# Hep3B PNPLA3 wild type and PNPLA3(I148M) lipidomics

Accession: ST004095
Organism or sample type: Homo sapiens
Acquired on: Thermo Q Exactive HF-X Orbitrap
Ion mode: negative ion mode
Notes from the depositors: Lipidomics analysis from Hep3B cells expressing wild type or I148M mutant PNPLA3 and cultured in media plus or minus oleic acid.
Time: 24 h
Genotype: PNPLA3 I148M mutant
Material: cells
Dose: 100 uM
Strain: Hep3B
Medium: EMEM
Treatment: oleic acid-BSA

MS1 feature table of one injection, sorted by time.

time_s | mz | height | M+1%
789 | 837.6107 | 8.8e4 | -
789 | 787.5327 | 8.4e4 | -
789 | 711.5200 | 7.1e4 | -
790 | 771.5735 | 3.0e5 | -
790 | 830.6642 | 1.4e5 | -
790 | 801.6120 | 1.2e5 | -
790 | 704.5235 | 9.9e4 | -
790 | 838.5978 | 8.6e4 | -
790 | 808.5863 | 7.8e4 | -
790 | 1618.1900 | 6.6e4 | -
790 | 748.5697 | 5.7e4 | -
791 | 882.5467 | 5.8e4 | -
791 | 800.5450 | 5.7e4 | -
792 | 900.5850 | 1.8e5 | -
792 | 967.5690 | 1.2e5 | -
792 | 1028.5372 | 7.1e4 | -
792 | 757.6465 | 5.7e4 | -
792 | 537.5251 | 5.3e4 | -
792 | 426.4037 | 5.0e4 | -
793 | 960.5511 | 1.8e5 | 57
793 | 924.5930 | 1.5e5 | -
793 | 786.5287 | 1.5e5 | -
793 | 481.3322 | 1.4e5 | 37
793 | 820.5633 | 9.7e4 | -
793 | 830.1536 | 7.8e4 | -
793 | 847.5840 | 6.0e4 | -
793 | 474.2861 | 5.9e4 | -
793 | 248.9526 | 4.9e4 | -
794 | 859.6185 | 1.3e5 | -
794 | 829.5823 | 9.4e4 | -
794 | 1596.1157 | 7.2e4 | -
794 | 302.8289 | 6.2e4 | -
794 | 702.5163 | 6.1e4 | -
794 | 1044.8554 | 6.0e4 | -
794 | 216.8792 | 5.1e4 | -
794 | 610.5413 | 4.8e4 | -
795 | 1379.8411 | 2.7e5 | 82
795 | 742.6194 | 2.1e5 | 41
795 | 742.6007 | 1.3e5 | -
795 | 863.5664 | 1.2e5 | -
795 | 742.1687 | 1.0e5 | 55
795 | 1503.1188 | 1.0e5 | 42
795 | 1486.0835 | 9.5e4 | 92
795 | 742.8962 | 7.9e4 | -
795 | 945.5763 | 6.4e4 | -
795 | 761.5161 | 5.5e4 | -
795 | 271.2280 | 5.5e4 | -
795 | 496.4819 | 4.3e4 | -
796 | 750.5449 | 2.9e5 | 56
796 | 742.4617 | 1.7e5 | -
796 | 742.4775 | 1.6e5 | -
796 | 214.4110 | 1.2e5 | -
796 | 940.4853 | 1.1e5 | -
796 | 946.5006 | 1.0e5 | -
796 | 1008.4727 | 7.6e4 | -
796 | 1014.4874 | 4.6e4 | -
796 | 858.5344 | 3.7e4 | -
797 | 746.5528 | 1.3e5 | -
797 | 1530.1369 | 1.1e5 | -
797 | 914.5526 | 8.4e4 | -
797 | 736.5847 | 7.4e4 | -
797 | 715.6130 | 7.1e4 | -
797 | 667.5138 | 4.9e4 | -
797 | 1192.7569 | 1.9e5 | 66
797 | 853.6445 | 1.5e5 | -
797 | 748.4695 | 7.3e4 | -
797 | 894.4886 | 6.5e4 | -
797 | 736.6806 | 6.4e4 | -
797 | 359.0711 | 3.6e4 | -
798 | 839.5627 | 1.2e5 | -
798 | 941.4878 | 7.4e4 | -
799 | 915.5984 | 1.9e5 | 41
799 | 1480.8889 | 8.1e4 | 118
799 | 1665.1095 | 3.9e4 | -
800 | 901.5870 | 7.5e4 | -
800 | 716.6176 | 4.3e4 | -
800 | 898.5272 | 3.8e4 | -
801 | 840.5755 | 1.9e5 | 53
801 | 397.3686 | 5.9e4 | -
801 | 853.5789 | 5.5e4 | -
802 | 439.4156 | 2.1e5 | -
802 | 966.5659 | 2.1e5 | -
802 | 957.5696 | 1.8e5 | 54
802 | 811.5789 | 1.0e5 | 55
802 | 763.6049 | 8.7e4 | -
802 | 941.5554 | 8.3e4 | -
802 | 800.5593 | 8.0e4 | -
802 | 622.5411 | 5.4e4 | -
802 | 888.5424 | 4.8e4 | -
802 | 285.2072 | 4.8e4 | -
802 | 242.1759 | 4.5e4 | -
802 | 744.5981 | 3.8e4 | -
803 | 803.6256 | 1.7e5 | -
803 | 777.6374 | 1.7e5 | 55
803 | 862.5972 | 1.7e5 | 59
803 | 829.5919 | 1.3e5 | -
803 | 1034.5533 | 8.7e4 | -
803 | 686.5738 | 8.6e4 | 34
803 | 825.6347 | 5.0e4 | 57
803 | 1277.8090 | 4.9e4 | 88
803 | 690.5300 | 4.4e4 | -
804 | 649.5142 | 1.6e5 | -
804 | 842.5326 | 1.6e5 | 59
804 | 842.5905 | 9.3e4 | 82
804 | 859.5824 | 7.3e4 | -
804 | 874.6739 | 5.0e4 | -
804 | 1102.5415 | 4.8e4 | -
804 | 822.5275 | 5.7e4 | -
804 | 764.5250 | 5.4e4 | -
804 | 841.6260 | 5.2e4 | -
804 | 227.0922 | 4.2e4 | -
804 | 910.5199 | 4.2e4 | -
805 | 1218.7325 | 7.0e4 | 58
805 | 968.5723 | 4.2e4 | -
805 | 804.6450 | 4.1e4 | -
805 | 210.9687 | 3.7e4 | -
806 | 873.6704 | 5.5e4 | -
806 | 1104.7440 | 5.1e4 | 52
807 | 1353.8252 | 3.4e5 | 75
807 | 271.0160 | 8.2e4 | -
807 | 870.5481 | 3.9e4 | -
808 | 868.6078 | 5.1e4 | -
808 | 657.4751 | 4.2e4 | -
810 | 782.5622 | 9.5e4 | -
810 | 666.5101 | 9.0e4 | -
810 | 848.5430 | 5.7e4 | 75
810 | 228.9054 | 4.6e4 | -
811 | 1030.7045 | 6.8e4 | 52
811 | 1079.7331 | 4.2e4 | -
811 | 242.9944 | 3.7e4 | -
811 | 723.4872 | 4.9e4 | -
811 | 904.6208 | 4.8e4 | -
811 | 250.9646 | 4.7e4 | -
811 | 655.4969 | 4.5e4 | -
812 | 704.5237 | 1.8e5 | 49
813 | 861.5643 | 4.2e4 | -
814 | 906.6228 | 1.0e5 | 76
814 | 1192.7130 | 8.9e4 | 73
814 | 877.5821 | 8.5e4 | -
814 | 1078.7274 | 5.5e4 | -
814 | 378.9183 | 4.8e4 | -
814 | 894.6246 | 4.7e4 | -
814 | 202.9284 | 4.0e4 | -
815 | 674.5133 | 2.3e5 | 40
815 | 841.6484 | 1.2e5 | 65
816 | 915.5981 | 2.8e5 | 65
816 | 862.5579 | 1.4e5 | 47
816 | 892.5311 | 5.9e4 | -
816 | 748.6171 | 4.4e4 | -
817 | 913.5992 | 7.1e4 | -
817 | 687.5216 | 6.6e4 | -
817 | 482.3356 | 5.4e4 | -
817 | 1016.5350 | 4.8e4 | -
817 | 510.4974 | 4.4e4 | -
817 | 930.5438 | 3.9e4 | -
817 | 598.5423 | 3.8e4 | -
818 | 824.5423 | 2.9e5 | 46
818 | 763.5695 | 2.0e5 | -
818 | 941.6113 | 1.3e5 | 34
818 | 636.5190 | 8.3e4 | -
818 | 297.1529 | 6.8e4 | -
818 | 948.5498 | 6.2e4 | -
818 | 886.5132 | 4.5e4 | -
818 | 383.3532 | 3.9e4 | -
818 | 757.5995 | 3.9e4 | -
819 | 860.5457 | 1.8e5 | -
819 | 866.5167 | 1.5e5 | 65
819 | 1464.8929 | 1.2e5 | 72
819 | 967.5032 | 6.1e4 | -
819 | 1528.1293 | 5.5e4 | -
819 | 853.5261 | 4.7e4 | -
819 | 1130.7561 | 4.1e4 | -
820 | 898.5148 | 2.1e5 | 53
820 | 1542.1461 | 1.0e5 | 88
820 | 1538.1159 | 9.1e4 | 91
820 | 882.5436 | 8.8e4 | 63
820 | 768.9448 | 8.7e4 | 39
820 | 762.3868 | 7.0e4 | -
820 | 774.8013 | 6.7e4 | -
820 | 1568.1622 | 5.2e4 | -
820 | 1554.1449 | 4.7e4 | 128
820 | 857.6595 | 4.0e4 | -
820 | 904.5307 | 3.1e5 | 44
820 | 972.5187 | 1.2e5 | 50
820 | 214.4103 | 1.1e5 | -
820 | 1500.1001 | 9.2e4 | 102
820 | 860.4973 | 8.6e4 | 63
820 | 768.1504 | 8.5e4 | -
820 | 1034.4871 | 6.1e4 | -
820 | 784.5849 | 5.4e4 | -
820 | 1504.1291 | 4.7e4 | -
820 | 928.4858 | 4.6e4 | -
820 | 302.8318 | 3.6e4 | -
821 | 966.5009 | 8.6e4 | -
821 | 1244.7494 | 7.0e4 | 72
821 | 768.1800 | 6.9e4 | -
821 | 1004.6903 | 5.9e4 | -
821 | 1530.1433 | 4.0e4 | -
822 | 912.5957 | 1.5e5 | -
822 | 852.5164 | 6.9e4 | -
822 | 1040.5048 | 5.4e4 | -
822 | 1016.5362 | 4.5e4 | -
822 | 949.5546 | 4.2e4 | -
822 | 1353.8248 | 3.9e4 | -
823 | 950.6093 | 6.1e4 | 57
823 | 312.1720 | 4.4e4 | -
824 | 847.6170 | 6.7e4 | -
825 | 954.5681 | 1.3e5 | 54
825 | 484.9999 | 1.1e5 | -
825 | 1022.5538 | 5.7e4 | -
825 | 808.5724 | 4.9e4 | -
825 | 486.9967 | 3.9e4 | -
826 | 828.5759 | 2.2e5 | -
826 | 637.5054 | 1.1e5 | 45
826 | 681.5117 | 1.1e5 | 45
826 | 808.5643 | 5.7e4 | -
827 | 1261.8151 | 1.2e5 | 67
827 | 1367.8401 | 1.2e5 | 90
827 | 856.5314 | 4.3e4 | -
827 | 903.6000 | 3.7e4 | -
828 | 212.9788 | 2.8e5 | -
828 | 749.5001 | 8.0e4 | -
828 | 956.5644 | 4.1e4 | -
829 | 888.5792 | 1.4e5 | 53
829 | 886.5199 | 1.1e5 | 42
829 | 1249.3084 | 4.8e4 | -
829 | 223.0281 | 3.8e4 | -
829 | 818.5355 | 2.2e5 | 51
829 | 880.5030 | 5.2e4 | 64
829 | 992.5825 | 4.5e4 | -
830 | 838.5971 | 3.0e5 | 50
830 | 864.6130 | 1.3e5 | 58
830 | 1180.7585 | 5.0e4 | 62
830 | 954.5078 | 4.3e4 | -
831 | 594.5470 | 1.7e5 | 39
831 | 888.6250 | 1.6e5 | 61
831 | 1399.8660 | 7.8e4 | 95
832 | 848.5424 | 1.8e5 | 55
832 | 1014.7105 | 1.6e5 | 61
832 | 662.5340 | 9.5e4 | 26
832 | 214.4131 | 4.8e4 | -
832 | 962.6780 | 4.7e4 | 56
832 | 1075.8839 | 3.7e4 | 83
832 | 1104.7434 | 3.6e4 | 95
832 | 210.8837 | 3.6e4 | -
833 | 840.5744 | 2.7e5 | 41
833 | 564.5358 | 2.3e5 | 36
833 | 627.5321 | 1.8e5 | 36
833 | 1247.3089 | 5.1e4 | 94
833 | 916.5308 | 4.6e4 | 66
833 | 724.5191 | 4.6e4 | 71
833 | 891.6818 | 4.3e4 | -
833 | 1250.3087 | 4.2e4 | 89
833 | 595.3255 | 3.6e4 | -
834 | 600.5130 | 2.3e5 | 38
834 | 868.6062 | 1.5e5 | 49
834 | 1438.8772 | 1.1e5 | 97
834 | 704.5458 | 8.5e4 | 45
834 | 1218.7324 | 8.2e4 | 66
835 | 636.5581 | 1.1e5 | 50
835 | 783.5711 | 1.0e5 | -
835 | 226.9655 | 9.8e4 | -
835 | 233.9303 | 7.0e4 | -
835 | 976.6262 | 4.0e4 | -
836 | 866.5893 | 1.9e5 | 64
837 | 707.5293 | 5.4e4 | 53
837 | 446.9055 | 4.1e4 | -
837 | 514.8931 | 4.1e4 | -
838 | 329.0326 | 1.9e5 | -
838 | 378.9183 | 7.5e4 | -
839 | 764.5814 | 3.1e5 | -
839 | 1050.6770 | 7.4e4 | 67
840 | 228.9054 | 1.1e5 | -
840 | 304.9139 | 8.7e4 | -
840 | 741.5439 | 8.5e4 | -
840 | 775.5147 | 5.0e4 | -
840 | 1341.8254 | 4.9e4 | 89
840 | 452.9228 | 3.7e4 | -
840 | 384.9353 | 1.6e5 | -
840 | 316.9477 | 9.9e4 | -
840 | 647.4656 | 4.2e4 | -
841 | 271.0160 | 1.7e5 | -
841 | 765.5855 | 1.4e5 | 27
841 | 1235.8003 | 9.4e4 | 71
841 | 858.5791 | 5.5e4 | -
841 | 624.5576 | 4.8e4 | 36
841 | 275.0764 | 3.8e4 | -
842 | 300.0964 | 1.2e5 | -
842 | 232.9863 | 9.2e4 | -
842 | 241.9960 | 9.2e4 | -
842 | 212.9105 | 8.8e4 | -
842 | 222.8779 | 8.4e4 | -
842 | 870.6211 | 7.0e4 | -
842 | 219.8783 | 5.8e4 | -
842 | 224.8799 | 3.9e4 | -
843 | 859.5840 | 1.3e5 | -
843 | 715.5280 | 8.5e4 | -
843 | 817.6160 | 6.6e4 | -
843 | 1159.7191 | 6.5e4 | 78
843 | 220.8771 | 6.2e4 | -
843 | 216.8793 | 4.7e4 | -
843 | 692.5455 | 4.6e4 | 61
843 | 314.1123 | 3.8e4 | -
844 | 988.6944 | 9.5e4 | 58
844 | 862.6068 | 6.0e4 | 66
844 | 348.9541 | 3.8e4 | -
845 | 299.9190 | 1.4e5 | -
846 | 930.5466 | 1.7e5 | 61
846 | 685.5896 | 1.6e5 | 48
846 | 816.6125 | 1.6e5 | -
846 | 753.5770 | 1.6e5 | 51
846 | 762.6014 | 1.5e5 | -
846 | 992.5158 | 5.7e4 | 56
846 | 1017.8380 | 4.2e4 | -
846 | 212.9645 | 3.8e4 | -
847 | 249.9636 | 2.2e5 | -
847 | 792.6090 | 1.1e5 | -
847 | 924.5286 | 1.0e5 | -
847 | 917.6131 | 9.5e4 | 68
847 | 714.5443 | 8.9e4 | -
847 | 998.5335 | 7.4e4 | 63
847 | 288.9365 | 5.2e4 | -
847 | 908.5571 | 4.2e4 | 78
848 | 662.5733 | 2.1e5 | 40
848 | 730.5673 | 1.3e5 | 42
848 | 735.5824 | 1.2e5 | -
848 | 264.9343 | 8.1e4 | -
848 | 1126.7480 | 7.7e4 | 69
848 | 719.5862 | 7.3e4 | -
848 | 860.5914 | 7.1e4 | 36
848 | 1060.5023 | 3.7e4 | -
849 | 407.1688 | 7.3e4 | -
849 | 236.9298 | 6.6e4 | -
849 | 280.9830 | 5.6e4 | -
849 | 1040.5048 | 4.9e4 | 55
849 | 912.5778 | 4.6e4 | 86
849 | 665.6208 | 4.0e4 | -
849 | 204.9399 | 3.6e4 | -
850 | 904.5309 | 2.0e5 | 55
850 | 742.6317 | 5.7e4 | -
850 | 839.6118 | 4.4e4 | -
850 | 853.5272 | 4.3e4 | -
850 | 202.9391 | 3.8e4 | -
851 | 1397.8519 | 3.6e5 | 80
851 | 1096.8569 | 1.1e5 | 48
851 | 972.5181 | 9.0e4 | 54
851 | 966.5014 | 6.8e4 | 68
851 | 1465.8373 | 5.8e4 | 96
851 | 772.5714 | 5.2e4 | -
851 | 629.4434 | 4.5e4 | -
851 | 1034.4878 | 4.4e4 | -
851 | 294.9523 | 4.1e4 | -
851 | 430.0691 | 4.0e4 | -
851 | 1108.4918 | 3.8e4 | -
851 | 221.8784 | 3.8e4 | -
851 | 898.5145 | 1.2e5 | 44
851 | 865.5807 | 1.0e5 | -
851 | 778.6369 | 7.5e4 | -
851 | 882.5458 | 6.3e4 | 60
851 | 933.6426 | 5.2e4 | -
851 | 1232.7483 | 5.1e4 | 88
851 | 812.5855 | 4.0e4 | -
852 | 657.4750 | 5.4e4 | 51
852 | 1351.8474 | 5.3e4 | 86
852 | 802.5991 | 4.0e4 | -
853 | 826.6405 | 1.0e5 | 64
853 | 1024.6614 | 5.0e4 | -
853 | 551.5411 | 3.7e4 | -
854 | 840.6128 | 2.3e5 | -
854 | 310.9310 | 1.3e5 | -
854 | 845.6114 | 1.2e5 | -
854 | 965.6214 | 5.3e4 | -
854 | 991.6573 | 4.6e4 | -
854 | 842.6238 | 4.3e4 | -
854 | 234.9292 | 3.8e4 | -
854 | 667.5136 | 3.7e4 | -
855 | 1196.7883 | 2.8e5 | 72
855 | 897.6324 | 2.0e5 | 58
855 | 468.4503 | 7.2e4 | -
855 | 482.4661 | 5.5e4 | -
855 | 455.4108 | 4.8e4 | -
856 | 244.9852 | 1.3e5 | -
856 | 769.6234 | 1.2e5 | -
856 | 1367.8404 | 8.9e4 | 97
856 | 932.6386 | 8.6e4 | -
856 | 232.9309 | 7.3e4 | -
856 | 523.5096 | 6.8e4 | -
856 | 730.5396 | 6.3e4 | -
856 | 229.9370 | 4.4e4 | -
857 | 968.5824 | 3.4e5 | 53
857 | 743.6042 | 2.1e5 | -
857 | 1036.5697 | 1.2e5 | -
857 | 934.6544 | 1.2e5 | 59
857 | 1030.5529 | 1.1e5 | 57
857 | 866.6287 | 9.8e4 | 77
857 | 211.0972 | 5.7e4 | -
857 | 581.1388 | 3.9e4 | -
858 | 871.6155 | 2.8e5 | 57
858 | 1104.5570 | 5.8e4 | -
858 | 933.5875 | 5.5e4 | -
